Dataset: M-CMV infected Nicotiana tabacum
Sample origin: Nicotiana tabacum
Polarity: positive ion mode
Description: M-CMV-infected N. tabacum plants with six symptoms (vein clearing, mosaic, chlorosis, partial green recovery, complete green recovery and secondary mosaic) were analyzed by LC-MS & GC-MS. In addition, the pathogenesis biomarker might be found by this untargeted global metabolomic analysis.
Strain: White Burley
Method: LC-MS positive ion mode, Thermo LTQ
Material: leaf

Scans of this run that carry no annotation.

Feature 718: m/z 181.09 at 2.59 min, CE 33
MAJOR: 163.06, 134.92, 134.01, 132.97 | MODERATE: 164.10, 162.22, 149.00 | MINOR: 160.89, 153.18, 152.12, 148.09, 145.03, 135.97, 131.90

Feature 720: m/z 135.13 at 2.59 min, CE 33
MAJOR: 135.16, 88.95 | MINOR: 116.99, 116.01, 107.00, 101.92, 90.83, 73.86

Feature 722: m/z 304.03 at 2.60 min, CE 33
MAJOR: 286.79 | MODERATE: 286.07, 199.07 | MINOR: 285.23, 272.07, 271.19, 205.02, 111.09

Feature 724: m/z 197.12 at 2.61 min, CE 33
MAJOR: 178.98 | MODERATE: 163.86, 151.13 | MINOR: 177.95, 164.92

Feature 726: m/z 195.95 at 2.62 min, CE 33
MAJOR: 178.09, 163.82, 162.95 | MODERATE: 181.72, 179.07, 177.14, 150.09 | MINOR: 180.57, 169.07, 168.10, 167.09, 153.07, 151.09, 149.14, 139.16, 136.01, 135.02, 134.04, 133.00, 88.87

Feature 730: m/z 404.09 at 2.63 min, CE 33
MAJOR: 225.02, 207.12 | MINOR: 386.52, 179.96

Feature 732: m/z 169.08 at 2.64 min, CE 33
MAJOR: 151.08 | MINOR: 150.19

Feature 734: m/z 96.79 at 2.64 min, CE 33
MAJOR: 96.99 | MINOR: 69.06

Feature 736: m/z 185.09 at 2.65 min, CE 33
MAJOR: 166.98, 109.95 | MINOR: 156.96, 138.94

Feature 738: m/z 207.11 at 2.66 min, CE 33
MAJOR: 198.27, 189.17 | MODERATE: 191.95, 190.04, 188.12, 174.05, 170.86 | MINOR: 199.26, 197.29, 186.97, 179.23, 178.07, 175.74, 175.10, 164.62, 161.94, 161.22, 151.18, 150.18, 149.33, 146.80, 145.93, 137.85, 137.07, 136.10, 123.12, 93.15, 76.03

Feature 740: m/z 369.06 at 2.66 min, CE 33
MAJOR: 185.11 | MODERATE: 109.94 | MINOR: 167.11

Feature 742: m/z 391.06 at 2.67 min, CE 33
MAJOR: 207.04 | MODERATE: 206.43 | MINOR: 149.11

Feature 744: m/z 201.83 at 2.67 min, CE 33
MAJOR: 184.96, 184.07, 183.14, 144.97 | MODERATE: 174.20, 173.24, 169.91, 167.16, 166.30, 159.15, 158.02, 156.96, 156.07, 155.07, 132.11, 128.99, 101.98 | MINOR: 202.03, 185.59, 176.59, 169.00, 165.10, 154.11, 142.11, 141.23, 124.82, 113.90, 103.92

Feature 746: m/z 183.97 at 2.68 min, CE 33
MAJOR: 165.94, 109.95, 108.85 | MODERATE: 166.99 | MINOR: 164.86, 155.83, 138.10, 107.83

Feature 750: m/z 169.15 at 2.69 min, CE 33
MAJOR: 151.02, 150.11 | MODERATE: 141.15 | MINOR: 151.96, 139.04, 137.03

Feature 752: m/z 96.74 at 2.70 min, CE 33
MAJOR: 96.80 | MINOR: 54.94

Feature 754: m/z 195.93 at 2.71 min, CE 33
MAJOR: 163.98 | MODERATE: 163.05 | MINOR: 181.82, 179.13, 178.04, 177.04, 138.14

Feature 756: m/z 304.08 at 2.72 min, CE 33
MAJOR: 286.83, 199.03 | MODERATE: 286.18 | MINOR: 288.29, 285.15, 271.97, 271.12, 171.99, 170.99, 111.16

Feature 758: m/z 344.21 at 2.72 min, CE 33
MAJOR: 327.36

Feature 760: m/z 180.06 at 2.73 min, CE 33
MAJOR: 162.95, 134.00, 133.03 | MODERATE: 162.01, 160.98, 150.92, 135.01, 131.98 | MINOR: 180.24, 166.04, 152.16, 149.07, 148.01, 147.14, 144.92, 137.03, 136.09, 124.08, 123.01, 120.91

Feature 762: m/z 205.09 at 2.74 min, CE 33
MAJOR: 187.03, 186.00, 170.10 | MODERATE: 188.06, 168.94, 148.98, 83.87 | MINOR: 177.06, 174.04, 171.86, 159.04, 158.16

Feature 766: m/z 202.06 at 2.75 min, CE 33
MAJOR: 156.01, 155.06 | MODERATE: 185.05 | MINOR: 184.08, 156.91, 153.97

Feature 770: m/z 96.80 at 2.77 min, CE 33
MAJOR: 96.89, 96.00

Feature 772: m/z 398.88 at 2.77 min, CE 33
MAJOR: 200.03 | MODERATE: 153.93

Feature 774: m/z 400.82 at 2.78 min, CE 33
MAJOR: 303.30, 200.99, 200.07 | MODERATE: 288.18, 201.97, 154.99, 153.96 | MINOR: 384.31, 383.37, 382.26, 381.34, 367.50, 366.21, 271.36, 270.27, 253.12, 183.10, 155.96, 122.12

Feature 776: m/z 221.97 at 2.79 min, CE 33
MAJOR: 204.13 | MODERATE: 205.08, 202.99, 174.97, 161.10, 159.05, 83.99 | MINOR: 208.09, 207.04, 193.94, 193.15, 189.94, 189.00, 178.01, 177.15, 176.04, 165.03, 163.04, 161.98, 159.96, 152.92, 148.06, 137.31, 135.09, 131.98

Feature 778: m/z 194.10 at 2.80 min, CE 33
MAJOR: 176.85 | MINOR: 175.10, 162.10, 131.08

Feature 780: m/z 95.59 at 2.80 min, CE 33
MAJOR: 67.93

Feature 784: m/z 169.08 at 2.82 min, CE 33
MAJOR: 152.04, 151.11, 150.05, 141.07 | MINOR: 140.03, 136.90, 123.06, 121.99

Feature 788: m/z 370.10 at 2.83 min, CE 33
MAJOR: 335.28 | MODERATE: 352.83 | MINOR: 177.03, 159.10

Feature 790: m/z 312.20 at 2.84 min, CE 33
MAJOR: 294.92 | MODERATE: 162.93 | MINOR: 293.38, 258.86, 144.97, 132.93

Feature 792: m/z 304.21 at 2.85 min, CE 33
MAJOR: 286.87 | MODERATE: 199.18 | MINOR: 285.49, 272.04, 271.09, 244.15, 202.13, 201.10, 111.01

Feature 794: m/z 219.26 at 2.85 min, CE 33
MAJOR: 202.15 | MODERATE: 203.17 | MINOR: 130.99, 71.83

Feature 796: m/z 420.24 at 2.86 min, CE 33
MAJOR: 295.01, 270.78, 259.12 | MODERATE: 288.18, 276.92, 258.43, 252.98, 241.19, 217.07, 205.06, 187.06, 163.03, 144.95, 133.02 | MINOR: 402.48, 385.18, 384.52, 366.75, 252.24, 240.39, 235.16, 223.17, 199.07, 175.20, 160.95, 157.02, 129.17, 127.00

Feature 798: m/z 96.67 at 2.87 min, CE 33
MAJOR: 96.97, 95.81

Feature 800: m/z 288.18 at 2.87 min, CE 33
MAJOR: 271.01, 270.40, 252.82 | MODERATE: 235.04, 217.09, 180.16, 160.91 | MINOR: 269.29, 251.00, 199.10, 189.26, 174.94, 171.07, 156.98, 149.17, 115.02, 96.87, 83.90

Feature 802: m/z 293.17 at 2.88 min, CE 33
MAJOR: 275.24, 274.28, 261.03, 260.05, 248.85, 238.61, 233.36, 232.39, 230.75, 144.09, 131.12 | MODERATE: 282.77, 279.09, 276.09, 269.19, 266.20, 265.18, 264.26, 257.12, 256.00, 250.28, 237.24, 223.47, 220.11, 205.36, 201.43, 180.33, 163.07

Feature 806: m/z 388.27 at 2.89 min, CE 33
MAJOR: 371.33 | MINOR: 240.26

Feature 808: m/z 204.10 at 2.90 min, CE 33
MAJOR: 187.03 | MODERATE: 186.13, 185.10 | MINOR: 168.95

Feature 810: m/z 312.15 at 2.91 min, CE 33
MAJOR: 294.88 | MODERATE: 294.22, 162.96 | MINOR: 259.03, 144.96

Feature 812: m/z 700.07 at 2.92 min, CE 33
MAJOR: 341.36, 234.96 | MODERATE: 520.90, 520.15, 358.68, 323.21, 291.19, 271.09, 205.01 | MINOR: 682.44, 681.52, 680.31, 673.45, 667.51, 666.66, 656.78, 647.28, 645.49, 634.77, 633.70, 618.21, 611.86, 593.16, 519.15, 413.43, 309.29, 263.16, 239.02

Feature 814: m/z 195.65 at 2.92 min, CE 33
MAJOR: 164.01, 163.11 | MODERATE: 181.67, 177.95, 177.13 | MINOR: 180.72, 178.85, 168.13, 167.27, 151.02, 148.95, 135.07, 134.05, 133.10

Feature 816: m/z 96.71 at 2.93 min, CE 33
MAJOR: 96.89, 95.77

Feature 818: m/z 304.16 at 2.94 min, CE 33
MAJOR: 287.02, 286.37, 199.01 | MINOR: 285.21, 272.14, 271.02, 110.90

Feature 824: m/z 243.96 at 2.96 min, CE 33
MAJOR: 198.05 | MODERATE: 226.99

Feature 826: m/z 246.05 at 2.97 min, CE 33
MAJOR: 199.99 | MODERATE: 228.87, 199.26 | MINOR: 227.99, 200.96, 197.99

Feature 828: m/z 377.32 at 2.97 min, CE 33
MAJOR: 243.07 | MODERATE: 362.92, 359.27, 345.06, 244.17 | MINOR: 361.84, 360.31, 344.25, 334.26

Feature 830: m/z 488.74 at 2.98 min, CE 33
MAJOR: 245.94, 244.99, 244.05 | MODERATE: 200.02, 198.09 | MINOR: 227.03, 199.07, 163.35

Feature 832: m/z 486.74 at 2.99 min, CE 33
MAJOR: 244.03, 198.09 | MINOR: 469.44, 246.08, 227.04, 209.06

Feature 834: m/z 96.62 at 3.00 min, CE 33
MAJOR: 96.90 | MINOR: 94.86

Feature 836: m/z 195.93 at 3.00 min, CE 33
MAJOR: 164.00, 163.17 | MODERATE: 181.76, 177.95, 177.05 | MINOR: 181.02, 178.92, 168.20, 167.23, 150.08, 88.91
